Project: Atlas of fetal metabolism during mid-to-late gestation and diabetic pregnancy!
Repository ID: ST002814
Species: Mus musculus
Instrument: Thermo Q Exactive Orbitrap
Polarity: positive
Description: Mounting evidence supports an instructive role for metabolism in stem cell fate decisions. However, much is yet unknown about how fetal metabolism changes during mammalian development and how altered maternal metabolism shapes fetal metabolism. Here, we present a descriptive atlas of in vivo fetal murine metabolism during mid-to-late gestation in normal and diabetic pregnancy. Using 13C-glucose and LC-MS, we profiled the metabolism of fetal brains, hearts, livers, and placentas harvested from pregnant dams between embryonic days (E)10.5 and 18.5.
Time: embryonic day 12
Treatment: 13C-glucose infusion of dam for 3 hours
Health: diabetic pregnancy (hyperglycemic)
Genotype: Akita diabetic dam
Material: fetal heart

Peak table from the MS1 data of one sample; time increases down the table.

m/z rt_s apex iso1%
212.1349 11 1.5e4 -
166.0493 21 4.4e3 -
171.1198 24 8.2e3 -
489.1266 24 4.8e3 -
212.3411 28 5.5e3 -
251.1267 28 4.6e3 -
215.1567 31 5.8e3 -
212.0578 41 4.0e4 -
212.0716 41 1.5e4 -
234.0368 41 6.8e3 -
350.6105 41 5.8e3 -
258.0538 41 5.1e3 -
161.1167 45 4.5e3 -
201.1479 45 4.2e3 -
138.0545 45 4.1e3 -
154.9897 48 3.3e4 -
212.1244 48 2.9e4 -
196.0161 48 1.2e4 -
113.9636 48 8.9e3 -
232.1900 48 4.2e3 -
125.0959 48 4.1e3 -
201.1844 52 5.0e3 -
371.3139 52 4.8e3 -
155.0698 52 4.7e3 -
241.1438 52 4.4e3 -
116.1069 52 4.4e3 -
122.0963 55 4.6e3 -
108.0808 55 4.5e3 -
78.9560 55 4.5e3 -
212.0497 58 1.4e4 -
104.0591 58 6.1e3 -
199.0960 58 5.8e3 -
268.1532 58 4.5e3 -
212.0648 62 1.5e4 -
215.1382 62 4.6e3 -
421.1978 65 4.4e3 -
212.3411 68 5.5e3 -
135.1165 68 4.4e3 -
104.0670 68 4.3e3 -
212.1302 72 3.9e4 -
212.1746 72 3.1e4 -
290.1951 115 1.6e5 -
137.0804 120 1.2e5 -
590.3582 123 6.7e4 -
146.1171 126 1.8e5 -
282.3185 126 1.8e5 -
304.2106 126 1.4e5 -
162.1120 126 1.3e5 -
146.0595 126 8.3e4 -
174.0545 126 8.2e4 -
311.3044 130 1.7e5 -
353.2649 130 1.4e5 -
192.0683 130 9.2e4 -
460.2804 130 7.7e4 -
168.1226 133 1.6e5 -
204.0684 133 8.4e4 -
152.0702 133 6.2e4 -
146.0718 136 1.2e5 -
377.3442 136 9.0e4 -
190.0493 136 4.9e4 -
672.3400 136 4.9e4 -
282.3219 139 1.2e5 -
218.1745 139 1.1e5 -
189.1309 139 8.9e4 -
288.2801 139 4.4e4 -
432.2364 139 3.4e4 -
86.0604 142 6.4e4 -
131.0700 142 4.6e4 -
246.1691 145 1.3e5 -
224.1850 145 4.3e4 -
223.1169 149 1.5e5 -
240.1430 149 1.3e5 -
142.0859 149 7.3e4 -
300.0914 149 6.0e4 -
132.1016 149 5.4e4 -
155.0810 149 5.1e4 -
245.0989 149 3.8e4 -
191.1102 149 2.9e4 -
404.3257 152 8.8e4 -
120.0654 152 8.3e4 -
159.1124 152 8.0e4 -
205.0854 152 4.3e4 -
199.1688 152 4.0e4 -
260.1486 152 3.3e4 -
171.1374 152 3.3e4 -
161.0916 155 7.4e4 -
257.1485 155 6.5e4 -
188.0913 155 6.0e4 -
154.9898 155 4.9e4 -
154.0494 155 3.8e4 -
124.0522 155 3.1e4 -
282.3085 158 8.6e4 -
146.9799 158 6.3e4 -
167.0923 158 4.1e4 -
123.0701 158 3.9e4 -
207.1234 158 3.8e4 -
123.0596 158 3.3e4 -
97.0399 161 1.2e5 -
250.0927 161 9.8e4 -
189.1229 161 6.8e4 -
